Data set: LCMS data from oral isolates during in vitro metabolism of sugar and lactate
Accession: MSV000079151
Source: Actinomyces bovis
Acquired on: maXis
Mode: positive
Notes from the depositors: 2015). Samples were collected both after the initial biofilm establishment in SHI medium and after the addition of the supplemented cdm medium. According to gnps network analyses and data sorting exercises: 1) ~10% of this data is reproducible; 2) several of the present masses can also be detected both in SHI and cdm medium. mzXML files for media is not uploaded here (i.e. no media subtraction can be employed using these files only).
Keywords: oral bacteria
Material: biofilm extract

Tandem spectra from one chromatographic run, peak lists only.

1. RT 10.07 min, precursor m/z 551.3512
strong (>30%): 551.353
medium (5-30%): 156.075 183.098 199.090 221.127 250.131 263.972 287.152 322.043 389.908 409.192 420.195 459.385 465.245 465.488 478.837 481.511 492.729

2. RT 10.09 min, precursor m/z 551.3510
strong (>30%): 551.354
medium (5-30%): 107.967 139.071 172.990 199.088 226.931 244.993 278.983 297.239 303.149 327.231 331.033 351.920 382.866 420.959 422.185 503.371 516.005

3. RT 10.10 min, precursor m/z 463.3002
strong (>30%): 463.303
medium (5-30%): 163.998 207.097 224.981 243.932 280.027 298.104 305.872 312.997 313.218 315.180 323.051 334.271 348.903 389.275 390.037 402.321 443.830

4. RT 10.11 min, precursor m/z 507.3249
strong (>30%): 507.327
medium (5-30%): 98.037 111.039 195.969 216.955 234.925 254.958 292.969 304.898 339.902 353.883 362.263 382.216 402.189 420.190 423.404 438.263 445.475

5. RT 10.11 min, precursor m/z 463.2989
strong (>30%): 463.305
medium (5-30%): 127.036 139.109 183.012 189.071 199.099 224.876 275.883 287.028 327.224 337.158 348.405 377.185 381.909 384.160 422.152 434.990 440.967

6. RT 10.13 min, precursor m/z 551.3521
strong (>30%): 551.355
medium (5-30%): 171.062 466.244
weak (<5%): 127.038 137.060 142.061 196.845 199.085 287.145 332.168 338.868 421.858 435.517 450.898 465.240 476.858 492.522 515.603

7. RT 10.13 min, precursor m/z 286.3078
strong (>30%): 286.309
medium (5-30%): 93.068 109.104 131.085 142.089 145.013 155.080 187.904 188.912 194.109 215.942 218.982 234.934 243.239 262.161 269.228 284.167 284.335

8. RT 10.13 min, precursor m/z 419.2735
strong (>30%): 419.277
medium (5-30%): 104.111 127.031 142.056 149.028 156.070 162.944 163.914 171.058 221.046 267.932 334.828 337.931 370.935 380.863 381.260 397.879 417.300

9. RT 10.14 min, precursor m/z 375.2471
strong (>30%): 375.250
medium (5-30%): 161.067 214.911 233.089 240.957 241.152 291.805 306.137 315.374 317.013 325.097 326.329 330.078 341.217 350.738 350.898 357.197 359.125

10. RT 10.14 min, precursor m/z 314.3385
strong (>30%): 314.341
medium (5-30%): 107.967 130.962 137.058 177.911 181.873 196.122 199.076 199.121 206.104 211.899 250.900 268.982 272.293 272.952 273.192 273.298 296.335

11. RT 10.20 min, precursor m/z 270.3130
strong (>30%): 270.315
weak (<5%): 101.949 117.960 119.047 129.959 133.967 145.910 159.080 159.116 177.946 186.929 188.921 194.120 201.208 225.955 238.956 251.149 267.938

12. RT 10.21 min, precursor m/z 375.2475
strong (>30%): 375.249
medium (5-30%): 197.048 249.113 266.159 276.224 294.883 308.957 309.128 324.935 325.093 331.979 338.403 355.228 357.249 368.394 369.916 373.192 373.273

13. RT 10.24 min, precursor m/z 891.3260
strong (>30%): 270.316 622.029
medium (5-30%): 181.098 192.949 267.196 271.320 376.885 465.015 473.903 540.003 623.030 637.053 672.840 757.212 765.201 784.346 821.627 889.104

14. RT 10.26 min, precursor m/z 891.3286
strong (>30%): 270.314 622.027
medium (5-30%): 158.962 183.112 271.318 272.324 283.951 328.947 366.148 472.980 610.973 623.023 624.015 644.039 646.820 760.672 768.756 859.552

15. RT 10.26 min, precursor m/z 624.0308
strong (>30%): 622.028
medium (5-30%): 393.968 477.982 540.002
weak (<5%): 267.944 289.939 331.955 413.977 415.965 455.989 475.992 558.020 624.036

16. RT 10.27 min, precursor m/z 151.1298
strong (>30%): 134.096 135.104
medium (5-30%): 120.081 136.107 151.130
weak (<5%): 106.065 107.072 108.081 132.001 149.115

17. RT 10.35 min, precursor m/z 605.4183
strong (>30%): 605.420
medium (5-30%): 241.161 256.103 299.863 304.954 325.150 327.222 327.247 334.169 338.110 468.916 492.844 511.967 517.150 542.114 556.725 589.245 603.384

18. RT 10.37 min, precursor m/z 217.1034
strong (>30%): 217.103
medium (5-30%): 97.989 132.907 138.942 161.092 164.095 194.975 200.125 204.103 215.182
weak (<5%): 131.001

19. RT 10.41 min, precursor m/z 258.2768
strong (>30%): 258.279
medium (5-30%): 98.995 131.105 149.045 163.061 169.985 183.045 185.089 196.945 213.952 214.908 225.946 232.946 235.987 237.218
weak (<5%): 215.182 256.260

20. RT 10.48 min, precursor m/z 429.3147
strong (>30%): 429.318
medium (5-30%): 123.081 153.106 233.892 279.222 282.852 311.293 312.297 313.194 358.409 363.829 386.207 389.205 390.214 407.110 408.916 413.285 426.317

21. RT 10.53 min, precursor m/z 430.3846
strong (>30%): 311.294 430.389
medium (5-30%): 105.032 157.104 184.074 281.922 296.930 304.891 312.295 329.897 342.243 373.127 385.655 387.941 391.332 391.710 425.229 428.790

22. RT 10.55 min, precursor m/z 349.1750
strong (>30%): 349.176
medium (5-30%): 107.965 160.036 173.883 204.929 229.116 230.921 235.868 260.007 267.141 268.910 279.911 282.173 283.123 308.020 326.152 330.957 347.256

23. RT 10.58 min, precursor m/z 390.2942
strong (>30%): 390.296
medium (5-30%): 185.100 192.960 193.062 205.120 221.022 229.930 235.056 315.229 337.412 344.408 345.939 347.169 348.985 352.182 365.147 372.197 388.263

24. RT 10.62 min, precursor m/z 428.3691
strong (>30%): 311.295 428.371
medium (5-30%): 145.108 150.932 160.984 162.944 181.076 194.992 212.850 222.947 262.883 328.901 333.017 338.974 353.835 381.185 425.339 426.323

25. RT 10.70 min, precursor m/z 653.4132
strong (>30%): 327.228 328.233
medium (5-30%): 270.980 326.212 337.017 349.176 350.186 366.156 393.086 397.914 419.319 437.268 447.902 524.239 590.449 598.947 616.185 650.414

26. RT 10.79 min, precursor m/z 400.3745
strong (>30%): 311.294 400.378
medium (5-30%): 95.085 109.102 312.298 336.049 340.985 371.975 377.055
weak (<5%): 97.097 133.979 214.876 264.966 287.949 323.226 357.983 361.244 379.005

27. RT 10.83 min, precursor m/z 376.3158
strong (>30%): 376.317
medium (5-30%): 290.891 306.931 355.221
weak (<5%): 93.070 117.068 141.064 204.934 211.954 230.867 238.962 254.192 258.888 295.899 311.860 312.908 318.321 337.160

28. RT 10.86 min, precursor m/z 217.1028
strong (>30%): 217.103
medium (5-30%): 95.085 116.912 117.039 130.996 135.001 151.977 159.008 165.009 174.990 215.133
weak (<5%): 197.127

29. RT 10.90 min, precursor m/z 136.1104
strong (>30%): 121.088 136.111
medium (5-30%): 77.035 91.054 95.076 106.059 108.075 120.079 122.090 132.083 133.061 134.099

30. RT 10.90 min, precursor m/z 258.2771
strong (>30%): 258.281
medium (5-30%): 128.954 156.887 173.157 200.946 210.915 214.917 219.106 219.209 221.908 234.955 240.272
weak (<5%): 156.904

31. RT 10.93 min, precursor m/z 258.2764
strong (>30%): 258.279
medium (5-30%): 134.939 140.955 150.143 158.925 174.895 180.098 187.024 199.110 213.103 227.955 233.931 254.923 256.261

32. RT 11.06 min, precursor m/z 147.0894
strong (>30%): 104.009 106.004 106.957 110.976 120.081 121.084 122.063 123.966 124.010 131.957 132.069 134.097 135.104
medium (5-30%): 130.007 134.932

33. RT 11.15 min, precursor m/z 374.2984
strong (>30%): 374.300
medium (5-30%): 119.084 149.945 163.109 206.050 220.936 223.158 247.933 263.924 269.122 272.854 303.982 307.228 308.992 313.205 317.246 339.000 347.032

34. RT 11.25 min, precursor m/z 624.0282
strong (>30%): 622.029
medium (5-30%): 540.004 558.012
weak (<5%): 288.933 289.946 290.926 311.943 353.957 391.972 393.979 413.976 455.985 457.988 475.996 476.984 477.988 478.982 541.013

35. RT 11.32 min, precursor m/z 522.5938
strong (>30%): 522.597
medium (5-30%): 127.020 173.074 206.997 226.899 258.111 281.188 286.307 317.172 342.096 386.782 397.907 442.959 451.828 460.542 466.988 479.517 489.365

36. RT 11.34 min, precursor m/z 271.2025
strong (>30%): 157.100 171.115 269.225 271.205
medium (5-30%): 111.115 132.090 133.100 142.077 143.082 145.101 154.073 155.083 159.116 170.107 176.970 186.133 200.968 214.167

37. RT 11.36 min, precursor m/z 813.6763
strong (>30%): 184.073
medium (5-30%): 135.008 144.084 158.955 185.081 191.074 226.952 280.261 288.926 381.913 466.898 511.332 519.334 595.843 641.905 710.624 811.659 813.682

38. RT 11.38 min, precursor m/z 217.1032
strong (>30%): 217.105
medium (5-30%): 123.076 125.023 158.930 174.998 176.124 214.925
weak (<5%): 126.903 215.273

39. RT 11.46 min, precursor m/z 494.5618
strong (>30%): 494.564
medium (5-30%): 123.121 163.931 173.894 188.918 203.998 226.946 234.815 259.907 271.317 297.150 373.839 381.349 408.874 416.292 432.847 437.834 439.163

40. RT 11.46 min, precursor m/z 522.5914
strong (>30%): 522.595
medium (5-30%): 247.200 262.977 268.290 271.321 353.707 381.271 381.328 384.347 391.202 438.229 476.797 479.012 496.248 499.000 502.126 519.193 520.667

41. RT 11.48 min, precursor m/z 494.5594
strong (>30%): 494.562
medium (5-30%): 226.949 270.315 270.973 298.868 361.237 380.257 405.300 412.719 415.367 422.180 432.954 434.052 436.319 449.858 472.422 492.336 492.557

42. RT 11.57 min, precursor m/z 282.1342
strong (>30%): 241.123 242.127 243.119 252.125 264.125
medium (5-30%): 207.093 208.094 213.091 214.097 215.106 217.128 221.109 222.117 223.124 226.101 229.127 250.127 282.133

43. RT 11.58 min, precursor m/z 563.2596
strong (>30%): 504.242 563.265
medium (5-30%): 173.079 186.924 270.980 288.916 317.215 332.828 431.213 444.249 461.892 473.985 475.837 480.891 489.236 503.241 540.809 560.417

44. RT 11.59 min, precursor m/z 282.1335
strong (>30%): 215.106 241.123 252.126
medium (5-30%): 206.089 207.091 208.098 209.105 210.118 213.096 214.096 221.107 222.116 229.128 231.120 243.118 259.134 264.124 282.134

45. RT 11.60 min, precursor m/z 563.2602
strong (>30%): 563.265
medium (5-30%): 246.131 312.275 323.101 431.223 433.816 449.855 460.256 490.237 492.244 494.861 504.242 505.250 533.204 545.275 548.244 561.365 561.403

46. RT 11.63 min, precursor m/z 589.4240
strong (>30%): 589.427
medium (5-30%): 264.946 314.971 350.965 387.060 412.816 425.828 504.939 514.289 514.668 522.172 525.880 526.150 529.909 564.722 572.967 587.411 587.565

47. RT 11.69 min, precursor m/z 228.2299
strong (>30%): 228.230
medium (5-30%): 100.931 102.991 116.972 118.969 161.975 163.020 163.937 186.981 197.127 198.114 200.145 203.021 206.093 207.134 210.219 226.214 226.245

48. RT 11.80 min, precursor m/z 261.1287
strong (>30%): 261.132
medium (5-30%): 144.091 164.148 198.016 201.084 214.917 218.135 219.908 220.990 222.148 222.190 236.244 245.099 258.283 259.282

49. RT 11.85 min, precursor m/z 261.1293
strong (>30%): 261.130
medium (5-30%): 133.100 166.084 219.088 220.960 222.186 222.920 223.184 224.942 240.238 243.196 248.965 259.081 259.285
weak (<5%): 139.884 215.182 241.999

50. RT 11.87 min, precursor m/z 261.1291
strong (>30%): 261.130
medium (5-30%): 127.885 129.044 135.005 191.118 194.934 214.838 214.917 215.124 218.188 222.185 259.093 259.284
weak (<5%): 238.086

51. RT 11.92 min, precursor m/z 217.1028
strong (>30%): 217.104
medium (5-30%): 97.987 127.078 146.026 163.010 174.993 183.959

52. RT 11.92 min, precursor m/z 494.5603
strong (>30%): 494.564
medium (5-30%): 165.014 242.281 243.289 249.147 295.205 320.905 355.945 375.916 384.180 424.884 455.286 467.947 472.721 492.460
weak (<5%): 208.172 289.888 456.196

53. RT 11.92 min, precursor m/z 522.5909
strong (>30%): 522.594
medium (5-30%): 228.909 256.218 271.285 311.300 369.362 381.322 429.376 457.051 461.782
weak (<5%): 270.315 312.324 384.867 481.363 500.112 504.220 505.275 515.766

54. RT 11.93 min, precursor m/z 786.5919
strong (>30%): 184.073
medium (5-30%): 123.114 166.064 169.023 194.229 239.963 243.944 257.187 264.274 469.999 500.905 516.874 600.502 661.946 677.925 692.711 728.385 786.602

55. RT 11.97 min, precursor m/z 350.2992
strong (>30%): 309.218 350.303
medium (5-30%): 177.925 243.941 247.169 264.959 272.141 281.906 291.234 302.145 310.215 311.003 311.256 312.240 327.228 341.191 344.874 348.171

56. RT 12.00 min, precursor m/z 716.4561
strong (>30%): 184.073
medium (5-30%): 135.000 155.013 226.958 288.936 310.326 319.228 389.303 427.226 462.847 495.158 525.780 577.550 660.825 675.268 713.630 716.454 716.466

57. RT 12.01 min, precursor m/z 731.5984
strong (>30%): 184.073
medium (5-30%): 135.008 185.073 306.272 307.870 339.277 340.284 360.813 390.273 417.280 589.561 590.536 591.576 624.254 695.957 729.599 731.604
weak (<5%): 600.170

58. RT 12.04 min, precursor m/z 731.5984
strong (>30%): 184.073 731.598
medium (5-30%): 135.003 183.799 185.072 330.845 445.345 447.186 511.121 522.231 589.557 592.573 632.360 694.442 696.319 697.070 712.530 728.468

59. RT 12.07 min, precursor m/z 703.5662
strong (>30%): 184.073
medium (5-30%): 242.848 247.025 249.122 308.293 315.986 337.275 339.299 388.906 461.277 467.345 485.072 497.996 563.537 678.142 700.551 701.547 701.586

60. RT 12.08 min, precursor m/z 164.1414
strong (>30%): 134.098 135.104 164.143
medium (5-30%): 91.065 115.008 120.079 122.026 124.017 128.981 136.106 146.084 147.092 148.111 149.119 150.119 162.132
